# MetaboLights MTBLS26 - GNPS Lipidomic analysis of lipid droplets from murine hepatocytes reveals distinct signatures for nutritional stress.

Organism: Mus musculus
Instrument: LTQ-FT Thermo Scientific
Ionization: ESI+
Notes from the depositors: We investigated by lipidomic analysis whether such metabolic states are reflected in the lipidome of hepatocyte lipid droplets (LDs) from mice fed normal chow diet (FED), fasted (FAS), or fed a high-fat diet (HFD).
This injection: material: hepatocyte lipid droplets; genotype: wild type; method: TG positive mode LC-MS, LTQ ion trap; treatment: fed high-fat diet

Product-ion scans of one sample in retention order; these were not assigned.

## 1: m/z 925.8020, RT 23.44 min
(351.2897;11); (597.3950;52); (602.4704;24); (603.4980;24); (604.5316;13); (621.4092;32); (625.5239;12); (626.4421;11); (643.4709;29); (645.3785;29); (669.3869;73); (671.4956;23); (907.7280;63); (908.7354;100)

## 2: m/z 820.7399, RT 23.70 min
(521.3923;28); (523.3654;18); (547.4005;65); (549.3715;100); (575.3959;44); (577.4373;7); (603.5029;2); (803.4866;14)

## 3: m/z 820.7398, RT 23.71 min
(521.3937;30); (523.4027;20); (547.4100;68); (549.3925;100); (575.4326;47); (577.4548;9); (803.4904;14)

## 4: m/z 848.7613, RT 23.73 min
(548.3531;30); (549.6330;29); (550.4533;30); (551.4410;30); (573.5217;19); (574.4841;56); (575.4185;97); (576.4434;96); (577.5049;100); (579.4110;9); (602.4911;16); (603.5349;28); (813.6672;15); (831.6277;69)

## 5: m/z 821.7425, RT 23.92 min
(521.3751;26); (522.4292;3); (523.4599;21); (524.4078;3); (547.4180;71); (548.4522;9); (549.3876;100); (550.3828;13); (575.4280;44); (576.4778;8); (577.4518;10); (803.5224;15); (804.6262;3)

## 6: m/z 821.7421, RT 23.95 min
(521.3935;27); (522.4184;3); (523.4474;23); (547.3973;66); (548.4291;9); (549.4148;100); (550.4177;10); (575.4142;47); (576.4391;6); (577.4792;9); (803.5312;16); (804.6569;3)

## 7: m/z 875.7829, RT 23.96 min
(574.3561;5); (575.3817;10); (576.4542;15); (577.4330;15); (578.5231;10); (579.4839;2); (580.5469;3); (600.5080;5); (601.5538;12); (602.5330;17); (603.5002;13); (604.4663;9); (840.7487;7); (858.6365;100)

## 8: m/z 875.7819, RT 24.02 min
(566.6274;2); (574.3998;4); (575.4027;9); (576.4751;14); (577.4028;14); (578.4738;13); (600.2966;6); (601.4919;17); (602.4560;14); (603.3906;13); (604.4223;8); (840.3760;8); (840.9128;4); (858.6069;100)

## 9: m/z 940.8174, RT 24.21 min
(341.1271;13); (351.3106;12); (481.5486;23); (576.4618;31); (612.7262;100); (614.3666;16); (620.5484;26); (631.6981;26); (659.3643;20); (661.6813;13); (683.4140;20); (716.6882;13); (923.0095;32); (923.7354;21)

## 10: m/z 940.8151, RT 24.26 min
(404.4080;9); (520.4037;12); (578.4656;12); (610.6906;9); (612.6625;100); (629.4674;21); (630.6987;11); (631.5629;11); (632.7656;20); (642.6909;7); (648.5610;13); (659.9958;11); (660.7382;17); (922.9388;32)

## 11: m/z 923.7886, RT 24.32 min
(311.1415;12); (312.2060;8); (313.2713;5); (313.9293;8); (577.5059;42); (578.4636;100); (604.4453;6); (621.7867;7); (623.7112;6); (624.3514;16); (628.8229;5); (650.3818;23); (667.4297;8); (906.7274;63)

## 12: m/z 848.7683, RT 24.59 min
(313.1761;3); (549.4286;73); (551.4034;13); (574.9274;3); (575.4608;100); (577.4317;79); (578.5552;4); (579.6262;3); (603.4593;9); (831.5867;19)

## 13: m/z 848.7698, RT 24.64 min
(549.3881;66); (551.3810;13); (575.4308;100); (577.4343;70); (603.4921;11); (831.2408;6); (831.8134;10)

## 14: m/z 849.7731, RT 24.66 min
(549.4344;38); (550.3943;53); (551.4161;7); (552.4200;12); (575.4252;56); (576.4153;100); (577.4504;33); (578.4666;60); (603.4811;4); (604.4648;11); (814.7401;2); (832.0050;3); (832.5730;21)

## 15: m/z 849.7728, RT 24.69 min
(549.4042;31); (550.4171;53); (551.5078;8); (552.4592;13); (575.4359;56); (576.4312;100); (577.5173;32); (578.4653;54); (603.4606;3); (604.4284;12); (832.5704;24)

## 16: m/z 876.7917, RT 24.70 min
(575.4346;15); (576.4311;50); (577.4311;62); (578.4506;25); (579.4264;28); (601.5242;15); (602.5091;45); (603.4520;60); (604.5098;15); (605.4836;19); (841.6047;11); (858.6013;2); (859.5986;100)

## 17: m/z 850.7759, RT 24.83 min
(549.4717;19); (550.4653;58); (551.4836;41); (552.4591;10); (553.4714;13); (575.5108;25); (576.4254;65); (577.4534;100); (578.4885;60); (579.5709;55); (604.3414;6); (605.6449;7); (832.7887;4); (833.5253;45)

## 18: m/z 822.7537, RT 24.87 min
(523.4071;28); (549.4184;100); (551.4053;25); (577.4384;34); (805.4714;6)

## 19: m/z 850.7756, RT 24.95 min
(549.4069;11); (550.4268;41); (551.3984;61); (552.4286;14); (553.4505;13); (575.4692;22); (576.4435;80); (577.4813;100); (578.4794;57); (579.4445;55); (604.3007;6); (605.4453;11); (833.5619;35)

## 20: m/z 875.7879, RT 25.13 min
(313.1820;2); (575.4513;54); (576.4543;83); (577.4908;25); (578.4645;40); (601.4850;44); (602.4954;87); (603.5219;18); (604.4234;27); (840.5901;13); (857.6820;8); (858.6059;100)

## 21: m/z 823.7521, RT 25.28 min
(271.2310;6); (285.1902;4); (485.2643;9); (523.7732;16); (524.5881;42); (541.5341;15); (549.5702;32); (550.3962;100); (552.4522;23); (577.4391;15); (578.5671;51); (806.3605;4)

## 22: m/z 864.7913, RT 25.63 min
(563.3831;27); (564.4986;100); (565.4197;78); (576.4698;11); (577.5745;16); (578.4801;71); (579.5636;61); (589.5302;30); (590.4633;89); (591.4131;87); (604.4355;57); (605.5090;42); (829.6929;18); (847.4341;31)

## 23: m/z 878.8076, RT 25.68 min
(577.4657;29); (578.4573;100); (579.4652;94); (603.5424;16); (604.4843;50); (605.4610;55); (843.6210;3); (861.4059;31); (861.9274;7)

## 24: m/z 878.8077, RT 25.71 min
(577.4836;36); (578.5189;100); (579.4809;97); (603.5632;15); (604.4828;54); (605.4766;77); (861.5343;42); (862.1238;2)

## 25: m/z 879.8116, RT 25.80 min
(316.0069;3); (575.6546;4); (577.4935;14); (578.4228;44); (579.4395;100); (580.4918;55); (597.5243;12); (599.4521;4); (604.3362;18); (605.3818;54); (606.6138;45); (623.5386;10); (862.5247;15); (863.1653;7)

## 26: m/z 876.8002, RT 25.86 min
(577.4538;100); (603.5918;43); (859.6492;26)

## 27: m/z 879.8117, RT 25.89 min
(246.1559;3); (577.5369;13); (578.4802;58); (579.4922;100); (580.4639;93); (597.7399;2); (603.4993;8); (604.4966;19); (605.4476;60); (606.4197;54); (844.7537;4); (862.4968;40)

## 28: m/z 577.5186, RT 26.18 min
(135.0886;9); (139.1560;3); (149.1063;11); (151.0613;5); (163.0828;7); (165.1579;5); (177.0659;3); (239.1299;20); (247.1962;31); (265.1818;100); (297.2177;4); (313.2244;22); (321.2045;14); (503.3796;11)

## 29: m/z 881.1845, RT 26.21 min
(577.4898;29); (578.4427;22); (579.4795;62); (580.4569;77); (581.4682;44); (597.4858;4); (599.4299;100); (603.5200;23); (604.4370;8); (605.4847;41); (606.4608;43); (607.4769;31); (625.4248;76); (863.5629;24)

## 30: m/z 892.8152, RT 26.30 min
(263.9142;14); (266.3210;9); (578.4398;6); (591.5710;29); (592.5688;100); (593.6179;79); (603.4545;4); (604.3991;32); (605.5447;30); (607.8687;8); (617.5455;3); (618.5087;24); (824.4986;6); (875.6483;74)

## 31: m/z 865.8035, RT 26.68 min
(551.2813;4); (552.3862;4); (563.3221;7); (564.4729;16); (565.4703;30); (566.4402;61); (577.5063;40); (578.4471;71); (580.5547;3); (591.4513;42); (592.4589;100); (606.4815;4); (848.5032;14)

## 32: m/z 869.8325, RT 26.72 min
(264.2236;8); (563.6323;5); (565.5273;14); (573.4902;6); (577.4805;16); (585.5997;12); (586.4817;5); (587.5619;60); (591.4987;29); (599.4285;71); (612.8095;9); (613.4440;100); (627.6404;6)

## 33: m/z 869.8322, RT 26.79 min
(264.3127;4); (565.5563;12); (573.5347;2); (577.3915;22); (582.6599;4); (585.5939;9); (586.8345;3); (587.4224;46); (591.4970;27); (599.4117;74); (601.4302;3); (605.3959;2); (612.4611;5); (613.4476;100)

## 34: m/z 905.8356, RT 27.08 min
(575.4644;3); (576.4313;6); (577.4514;53); (578.4475;65); (603.3915;23); (604.3940;43); (605.4652;64); (606.4704;100); (608.5405;4); (631.4885;47); (632.4864;67); (870.6649;3); (887.6349;4); (888.6057;36)

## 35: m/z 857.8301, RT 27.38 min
(542.4493;100); (556.4009;17); (584.4940;97); (601.4523;4); (640.5554;17)

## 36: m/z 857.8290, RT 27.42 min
(542.4573;100); (555.9893;2); (556.5511;18); (584.4943;98); (601.4888;8); (640.5306;19)

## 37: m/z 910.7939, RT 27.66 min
(577.4944;15); (597.4414;13); (599.4282;54); (600.4391;36); (603.4348;12); (605.5037;29); (606.5429;17); (625.4619;59); (626.5417;40); (627.4806;100); (628.4642;64); (631.4717;15); (653.5155;75); (654.4634;44)

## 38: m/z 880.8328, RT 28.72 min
(551.5772;47); (578.3636;3); (579.4864;56); (597.4964;16); (598.7820;8); (604.4067;7); (607.5844;100); (624.5441;13); (812.1818;4)

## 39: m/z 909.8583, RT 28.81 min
(577.4633;8); (578.5097;32); (579.4971;80); (580.5209;33); (607.7021;27); (608.5320;35); (609.6188;56); (610.6407;30); (627.3996;8); (634.6313;48); (635.5076;100); (636.3967;76); (653.5338;8); (892.8074;36)

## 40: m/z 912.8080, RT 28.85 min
(577.4785;20); (578.5264;18); (599.4446;100); (600.4579;68); (607.5452;12); (608.5400;14); (627.4252;24); (628.4366;20); (629.4509;40); (630.4884;44); (633.4981;19); (634.4843;27); (655.4990;83); (656.5104;83)

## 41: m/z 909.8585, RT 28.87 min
(578.4297;49); (579.4338;70); (580.3947;48); (606.5330;15); (607.4611;29); (608.4933;34); (609.4434;30); (610.4066;47); (625.4630;18); (634.5347;39); (635.5156;100); (636.6319;64); (653.4875;15); (892.7371;18)

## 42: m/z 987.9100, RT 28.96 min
(577.5553;28); (655.4545;6); (663.7693;14); (685.5022;12); (686.5899;15); (688.8655;25); (731.1818;6); (731.7183;21); (855.4546;6); (927.7288;16); (951.6000;14); (953.1401;19); (969.6838;12); (970.7999;100)

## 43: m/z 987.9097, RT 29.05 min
(603.6364;3); (630.7684;7); (635.6364;3); (647.6898;7); (662.5446;16); (851.5455;3); (880.3141;7); (880.9113;14); (919.4991;10); (927.7673;7); (952.9063;20); (956.0530;7); (969.9091;3); (970.6998;100)

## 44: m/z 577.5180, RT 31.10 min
(149.1307;8); (221.0922;7); (239.1380;24); (265.3017;93); (313.2236;14); (321.3127;10); (354.9534;8); (415.0897;7); (440.9654;10); (494.9945;3); (503.2090;6); (508.7623;100); (509.8017;27); (530.8942;4)

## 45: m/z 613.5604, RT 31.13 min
(313.3062;16); (340.2847;19); (355.1229;45); (356.1832;37); (357.0141;69); (358.0521;100); (476.7334;13); (508.7492;16); (522.8582;17); (524.8582;16); (538.7104;34); (544.7988;42); (545.7737;41); (553.6815;17)

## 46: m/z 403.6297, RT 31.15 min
(257.1249;7); (261.0048;7); (276.9213;6); (288.9463;18); (318.9978;8); (321.0029;5); (334.8529;100); (335.9318;38); (336.8256;6); (345.0051;38); (358.1939;5); (359.9099;5); (368.1777;6); (385.2639;12)

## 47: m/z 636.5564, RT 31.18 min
(337.0351;6); (339.3906;26); (474.6781;7); (496.8600;5); (551.0396;15); (567.7719;7); (568.3151;6); (568.9257;100); (578.8656;9); (589.8696;5); (594.7715;10); (601.5579;80); (618.7842;21); (619.4699;98)

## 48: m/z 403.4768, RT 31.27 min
(253.0439;7); (289.0445;8); (304.9117;22); (314.0549;21); (328.8249;38); (334.9916;32); (335.8642;12); (342.9680;59); (343.8670;7); (361.9615;26); (374.3109;7); (375.0481;9); (385.2454;100); (386.0318;17)

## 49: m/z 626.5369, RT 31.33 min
(327.2495;35); (353.2447;5); (355.2806;12); (465.3386;100); (467.4834;5); (479.2113;7); (493.4070;9); (536.7236;6); (538.9434;9); (552.8738;10); (558.8050;32); (566.6685;11); (608.5986;4); (609.3353;17)

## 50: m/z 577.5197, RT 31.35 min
(135.0306;15); (221.2450;33); (239.0623;35); (241.1646;8); (247.3087;25); (265.3173;100); (295.0952;10); (313.3120;43); (321.0996;8); (414.8686;8); (428.8823;13); (503.4230;8); (508.8791;33); (512.1326;8)

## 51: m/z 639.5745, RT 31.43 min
(263.8540;9); (341.2940;41); (342.2564;69); (365.1635;19); (366.3438;21); (367.3369;26); (464.4143;19); (478.5646;8); (559.4045;8); (570.7683;52); (576.3193;16); (578.8610;9); (604.3680;11); (622.3401;100)

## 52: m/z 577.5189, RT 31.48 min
(221.1409;17); (237.1376;4); (239.1152;27); (265.3173;100); (281.1433;12); (313.2231;27); (314.3197;3); (355.0431;12); (366.9506;3); (415.0896;8); (503.4509;26); (508.9095;23); (555.3194;4); (559.8345;9)

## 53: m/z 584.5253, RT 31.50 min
(285.1986;15); (311.2087;18); (395.3658;12); (411.5008;8); (451.5074;7); (465.4089;19); (516.8979;100); (531.2352;6); (549.5431;17); (570.6868;6)

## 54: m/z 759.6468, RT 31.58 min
(221.1412;6); (281.0352;100); (282.1182;54); (341.9106;8); (354.9142;10); (359.7140;13); (429.2231;20); (430.0524;38); (502.9557;7); (503.9058;51); (547.1369;9); (678.8556;7); (690.9032;11); (736.2983;25)

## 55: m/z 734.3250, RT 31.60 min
(339.0000;6); (426.0466;13); (437.0517;12); (514.8543;13); (521.0909;5); (549.5455;5); (567.0905;17); (601.3856;27); (666.6154;100); (684.8232;22); (698.9091;5); (710.5012;10); (717.9091;6)

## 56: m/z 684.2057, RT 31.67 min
(221.1669;4); (267.0158;6); (281.0938;3); (341.0731;43); (355.0778;18); (371.0169;2); (383.4068;3); (384.2415;4); (410.3962;3); (411.3088;2); (428.9713;100); (503.0509;2)

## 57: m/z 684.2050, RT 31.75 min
(221.0465;4); (267.1869;2); (281.1805;4); (341.0098;33); (355.0747;23); (384.3897;6); (409.4753;4); (410.3352;4); (428.9907;100); (444.8312;3); (503.0738;2); (666.6298;4)

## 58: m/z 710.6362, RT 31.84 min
(411.3699;56); (437.2943;100); (439.3107;63); (465.3943;20); (467.3096;10); (549.3853;29); (549.9561;4); (550.9461;10); (560.8627;4); (563.7717;4); (577.6170;90); (605.5995;5); (641.8062;12); (693.7752;9)

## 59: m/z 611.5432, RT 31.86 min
(221.1104;6); (222.1403;5); (266.9576;6); (268.0450;6); (281.0698;11); (282.1212;4); (355.0071;68); (356.0045;100); (357.1224;3); (371.9049;5); (576.5413;4); (577.9348;4); (593.7387;4)

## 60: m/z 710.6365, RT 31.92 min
(167.9442;4); (367.7632;3); (411.3501;74); (437.3164;100); (439.2912;58); (467.3203;3); (493.5047;3); (549.4228;21); (551.4865;8); (577.5526;43); (642.8362;15); (675.2230;3); (693.6846;6)

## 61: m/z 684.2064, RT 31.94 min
(221.1914;2); (267.1425;4); (340.9533;35); (355.0426;22); (428.9281;100); (576.8974;2); (666.2703;3); (666.7907;5)

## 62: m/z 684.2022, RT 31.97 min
(221.2077;4); (266.9028;3); (281.1027;5); (340.9868;34); (354.9597;19); (384.1787;3); (428.9460;100); (445.1490;3)

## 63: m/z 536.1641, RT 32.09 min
(221.2082;5); (281.0107;60); (298.6909;5); (502.8460;40); (518.1564;6); (518.8212;100)

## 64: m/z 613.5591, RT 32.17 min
(222.1734;9); (269.1302;16); (313.3060;18); (328.0907;11); (339.1529;12); (355.1209;59); (356.0446;50); (357.0302;81); (358.1129;100); (544.8076;10); (545.7828;13); (578.5109;12); (595.8398;18); (596.4585;17)

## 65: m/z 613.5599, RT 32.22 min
(269.1791;10); (314.1508;11); (339.1962;24); (340.2164;14); (341.3061;9); (342.1506;13); (354.9989;43); (355.9925;100); (357.0669;85); (358.0403;97); (505.7122;7); (566.7091;14); (578.6373;10); (596.5148;12)

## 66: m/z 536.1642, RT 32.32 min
(221.0426;4); (280.9893;58); (502.8575;44); (518.7791;100)

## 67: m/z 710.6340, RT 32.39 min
(411.3109;46); (435.3243;3); (437.3578;100); (439.3629;53); (465.2254;6); (467.4177;3); (504.4953;2); (549.3844;12); (577.4897;46); (625.2261;3); (665.3203;2); (668.5585;8); (693.4958;8)

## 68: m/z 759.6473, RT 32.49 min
(265.0471;7); (265.9531;10); (281.0207;100); (282.0521;78); (296.0761;10); (298.0364;5); (299.2974;6); (341.2114;7); (429.0477;7); (502.5825;5); (503.9008;56); (626.9498;7); (630.6719;7); (691.7283;17)

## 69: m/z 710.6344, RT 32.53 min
(312.3257;5); (411.2801;63); (413.3261;4); (419.6794;5); (437.3371;100); (439.3731;61); (465.4073;26); (521.3677;8); (549.0517;5); (549.5742;37); (577.5056;49); (591.6700;5); (605.6848;4); (693.4603;54)

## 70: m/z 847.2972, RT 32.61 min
(319.0855;30); (547.5061;47); (549.4381;86); (551.5455;6); (573.4089;92); (575.5201;100); (577.5455;4); (601.5472;40); (717.4916;14); (778.9624;11); (786.2728;5); (800.5455;5); (811.6284;22); (829.5136;74)

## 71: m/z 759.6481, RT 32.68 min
(248.9622;10); (281.0652;100); (282.1156;57); (298.0424;6); (298.8123;9); (340.9978;6); (342.1098;18); (356.0893;10); (416.1027;11); (429.2143;19); (429.9046;16); (503.3709;36); (503.9827;16); (713.9468;5)

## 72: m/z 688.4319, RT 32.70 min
(314.0000;5); (341.2304;30); (343.0605;50); (357.1446;12); (358.1341;16); (359.3406;19); (429.9082;17); (430.8969;100); (432.1408;50); (433.0430;13); (521.8182;5); (628.1074;31); (641.8247;38)

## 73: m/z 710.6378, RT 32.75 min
(409.4045;3); (411.3082;38); (437.2675;100); (439.3924;39); (465.3324;20); (466.8654;3); (496.8590;3); (549.4244;22); (577.6265;32); (578.1290;5); (641.7744;3); (642.7989;8); (648.4155;3); (693.4965;8)

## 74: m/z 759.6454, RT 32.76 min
(208.2234;11); (280.9950;100); (282.0493;68); (299.0890;18); (327.2167;9); (342.0322;10); (354.9292;16); (356.1383;16); (415.1309;10); (429.1238;32); (461.1466;9); (502.8344;24); (504.0114;100); (550.1384;10)

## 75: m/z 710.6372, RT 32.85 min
(409.1403;4); (411.3168;35); (413.3123;4); (423.3216;4); (437.3311;100); (439.3012;40); (465.3042;14); (467.3672;6); (549.3676;36); (551.8604;4); (559.0536;3); (577.3732;31); (675.5894;3); (693.5636;8)

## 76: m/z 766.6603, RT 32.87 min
(467.3691;58); (493.4089;100); (577.5381;23); (605.2557;2); (749.7597;3)

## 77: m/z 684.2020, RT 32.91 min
(221.0911;2); (267.0650;7); (281.1234;7); (325.0593;3); (340.9529;35); (355.1403;21); (409.3356;2); (428.9370;100); (445.0367;5); (494.4654;3); (502.9935;3)

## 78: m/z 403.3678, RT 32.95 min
(250.9546;23); (258.0565;9); (318.1370;7); (321.2255;8); (329.0914;14); (334.8505;100); (342.7343;48); (343.8677;7); (345.1435;17); (356.7593;29); (382.9493;8); (385.1180;28); (385.6946;37); (386.3037;18)

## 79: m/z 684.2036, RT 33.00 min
(221.1491;4); (267.1584;3); (281.0877;6); (324.9951;2); (341.0998;32); (355.0981;20); (383.1865;3); (384.4418;3); (428.9389;100); (444.9221;4); (666.9269;2)

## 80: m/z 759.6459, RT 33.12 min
(267.1455;5); (281.0426;100); (281.9997;72); (283.2343;5); (341.1874;13); (356.0898;11); (429.0720;10); (430.1348;19); (502.3548;8); (503.1118;21); (504.0540;38); (602.3172;7); (691.8735;12); (723.6862;8)

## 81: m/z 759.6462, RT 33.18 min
(221.2289;13); (251.1269;7); (266.0993;15); (281.0272;100); (282.0287;57); (326.0875;13); (341.9406;16); (355.1348;10); (429.0075;32); (429.9951;14); (502.7325;38); (503.9400;57); (653.4499;12); (690.7836;7)

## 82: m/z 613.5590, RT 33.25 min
(222.1861;9); (270.1838;8); (280.9814;14); (282.1827;9); (313.3412;33); (314.2643;8); (341.1904;8); (355.1382;53); (356.0256;99); (356.9862;100); (358.1241;95); (372.9006;18); (578.4363;11); (595.8441;47)

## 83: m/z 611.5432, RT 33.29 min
(221.0642;5); (222.1229;2); (266.9521;11); (268.1351;7); (281.1451;6); (282.1546;5); (285.0346;2); (355.0381;64); (356.0938;100); (370.8959;5); (372.0959;8); (577.9901;4); (593.8970;9)

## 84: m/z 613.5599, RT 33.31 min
(313.2576;16); (340.2428;21); (341.3554;8); (342.3647;16); (355.0026;29); (355.9824;95); (356.9521;100); (358.0248;80); (372.0084;11); (578.4576;15); (591.0158;7); (595.3330;7); (596.0074;12); (596.5849;23)

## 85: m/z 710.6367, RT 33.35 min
(410.4546;2); (411.4341;78); (437.3241;100); (439.3392;69); (465.3599;35); (549.6091;44); (577.5153;88); (616.9504;5); (626.7615;5); (642.9575;5); (663.8635;5); (693.5927;10)

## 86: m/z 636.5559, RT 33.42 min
(337.2282;37); (339.3899;36); (351.2265;11); (365.1348;19); (486.8182;4); (521.2728;5); (568.0909;6); (568.7280;21); (576.4974;11); (590.9596;9); (600.9552;12); (601.5392;100); (618.9935;63); (619.5781;53)

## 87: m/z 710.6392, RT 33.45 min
(411.2441;30); (412.4058;4); (423.3510;8); (437.3768;100); (439.2991;32); (465.4279;12); (493.4565;9); (521.6798;4); (532.2684;7); (549.4988;20); (558.6735;3); (577.5421;50); (664.7239;4); (693.3832;18)

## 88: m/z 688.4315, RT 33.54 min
(223.0565;14); (268.9091;8); (329.1818;5); (342.0545;17); (361.4091;10); (430.9720;100); (432.1332;12); (433.0816;25); (619.5455;8); (669.8182;8)

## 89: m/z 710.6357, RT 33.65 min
(397.4094;4); (411.3711;68); (437.2585;100); (439.4522;39); (465.2560;9); (493.4986;4); (534.9593;4); (549.5152;33); (551.4883;15); (577.5483;84); (628.7638;5); (675.2144;13); (693.2936;21)

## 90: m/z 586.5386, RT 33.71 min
(311.2299;9); (313.0406;100); (341.1818;4); (411.3441;14); (425.4902;26); (435.7273;5); (437.7718;6); (439.1452;34); (440.6833;9); (459.8670;7); (518.8123;14); (539.8116;17); (542.0909;5); (551.4105;7)

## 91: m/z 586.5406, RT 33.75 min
(313.2822;100); (381.3221;10); (397.3448;42); (411.4969;11); (425.3536;40); (433.9520;9); (439.1275;38); (453.3636;5); (467.2337;32); (503.7724;8); (533.4972;12); (551.2851;29); (568.5898;7); (569.2980;29)
